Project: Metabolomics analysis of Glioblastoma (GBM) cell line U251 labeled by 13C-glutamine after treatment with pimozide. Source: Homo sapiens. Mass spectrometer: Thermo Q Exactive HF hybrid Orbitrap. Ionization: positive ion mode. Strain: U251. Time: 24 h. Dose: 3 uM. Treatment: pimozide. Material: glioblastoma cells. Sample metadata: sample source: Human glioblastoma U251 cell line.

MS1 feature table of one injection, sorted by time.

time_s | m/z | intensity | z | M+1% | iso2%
299 | 206.102 | 2.1e5 | - | - | -
299 | 464.313 | 1.7e5 | 1 | 25 | -
301 | 438.297 | 3.5e5 | 1 | 23 | -
302 | 530.324 | 1.8e5 | 1 | 34 | -
302 | 152.107 | 2.5e5 | - | - | -
303 | 482.324 | 8.1e5 | 1 | 28 | 5
303 | 502.292 | 3.0e5 | 1 | 30 | -
303 | 357.151 | 2.4e5 | 1 | 18 | -
303 | 130.050 | 3.7e5 | - | - | -
303 | 480.308 | 6.6e5 | 1 | 27 | -
305 | 377.144 | 2.0e5 | - | - | -
305 | 454.294 | 2.0e5 | 1 | 27 | -
306 | 240.102 | 2.1e5 | - | - | -
306 | 185.164 | 4.5e5 | - | - | -
307 | 102.128 | 1.3e6 | - | - | -
307 | 162.076 | 4.5e5 | - | - | -
308 | 162.058 | 9.5e5 | - | - | -
308 | 132.077 | 4.9e5 | - | - | -
308 | 292.175 | 2.8e5 | - | - | -
308 | 354.212 | 2.3e5 | 1 | 25 | -
308 | 366.211 | 1.9e5 | 1 | 33 | -
308 | 280.175 | 1.9e5 | - | - | -
308 | 312.130 | 2.4e5 | - | - | -
308 | 281.106 | 1.9e5 | - | - | -
308 | 306.190 | 1.8e5 | - | - | -
308 | 170.117 | 1.8e5 | - | - | -
309 | 152.093 | 3.8e5 | - | - | -
309 | 338.217 | 1.7e5 | - | - | -
309 | 118.122 | 2.4e5 | - | - | -
309 | 107.967 | 1.7e5 | - | - | -
310 | 133.060 | 4.9e5 | - | - | -
311 | 155.042 | 5.0e5 | - | - | -
311 | 115.050 | 1.8e5 | - | - | -
311 | 316.284 | 2.1e5 | - | - | -
311 | 96.044 | 5.8e5 | 1 | 7 | -
311 | 126.066 | 3.6e5 | - | - | -
312 | 269.136 | 2.2e5 | - | - | -
312 | 267.097 | 2.1e5 | - | - | -
312 | 287.089 | 1.9e5 | - | - | -
313 | 138.091 | 6.0e5 | - | - | -
314 | 355.062 | 1.8e5 | - | - | -
314 | 155.974 | 1.3e6 | - | - | -
315 | 98.512 | 1.8e5 | - | - | -
316 | 197.000 | 4.8e5 | - | - | -
316 | 122.096 | 9.8e5 | - | - | -
317 | 173.984 | 4.1e5 | - | - | -
317 | 192.069 | 5.8e5 | 1 | 7 | -
317 | 174.058 | 5.2e5 | - | - | -
317 | 206.129 | 8.0e5 | - | - | -
319 | 302.195 | 2.0e5 | - | - | -
320 | 526.313 | 7.6e5 | 1 | 29 | -
321 | 137.045 | 3.8e5 | - | - | -
321 | 208.154 | 1.8e5 | - | - | -
323 | 498.282 | 5.0e5 | 1 | 27 | -
323 | 189.073 | 4.1e5 | - | - | -
323 | 605.308 | 2.7e5 | - | - | -
323 | 623.316 | 2.5e5 | 1 | 36 | -
323 | 208.116 | 5.1e5 | 1 | 14 | -
323 | 152.093 | 3.2e5 | - | - | -
323 | 583.322 | 2.9e5 | 1 | 43 | -
323 | 496.267 | 3.1e5 | 1 | 32 | -
323 | 601.333 | 3.0e5 | 1 | 35 | -
324 | 186.076 | 4.7e5 | 1 | 9 | -
324 | 168.065 | 2.6e5 | - | - | -
324 | 603.293 | 2.0e5 | 1 | 31 | -
324 | 599.318 | 4.0e5 | 1 | 28 | -
324 | 621.300 | 2.2e5 | 1 | 31 | -
325 | 206.084 | 1.4e6 | 1 | 10 | 5
325 | 581.307 | 3.7e5 | 1 | 31 | -
326 | 220.081 | 1.7e5 | - | - | -
326 | 124.087 | 8.1e5 | 1 | 8 | -
326 | 298.114 | 9.0e5 | 1 | 13 | -
326 | 267.107 | 3.0e5 | - | - | -
326 | 146.117 | 2.0e5 | - | - | -
326 | 199.180 | 3.3e5 | - | - | -
326 | 320.096 | 2.2e5 | - | - | -
326 | 262.164 | 5.0e5 | - | - | -
326 | 215.139 | 1.7e5 | - | - | -
327 | 166.072 | 1.1e6 | - | - | -
327 | 164.056 | 1.9e5 | - | - | -
327 | 314.091 | 1.8e5 | - | - | -
329 | 267.145 | 1.2e6 | 1 | 14 | -
329 | 88.112 | 6.5e5 | - | - | -
330 | 124.076 | 2.5e5 | - | - | -
330 | 160.133 | 5.8e5 | - | - | -
331 | 247.166 | 2.4e5 | - | - | -
332 | 345.129 | 1.7e5 | - | - | -
333 | 665.118 | 2.7e5 | - | - | -
333 | 137.059 | 4.0e5 | - | - | -
334 | 664.115 | 1.1e6 | - | - | -
334 | 131.016 | 2.3e5 | - | - | -
334 | 102.037 | 2.0e5 | - | - | -
335 | 246.123 | 6.9e5 | - | - | -
335 | 100.112 | 4.3e5 | - | - | -
336 | 332.561 | 1.1e6 | - | - | -
336 | 333.062 | 3.2e5 | - | - | -
337 | 287.089 | 2.8e5 | - | - | -
337 | 161.107 | 2.1e5 | - | - | -
337 | 144.081 | 8.5e5 | 1 | 11 | -
338 | 133.076 | 4.1e5 | - | - | -
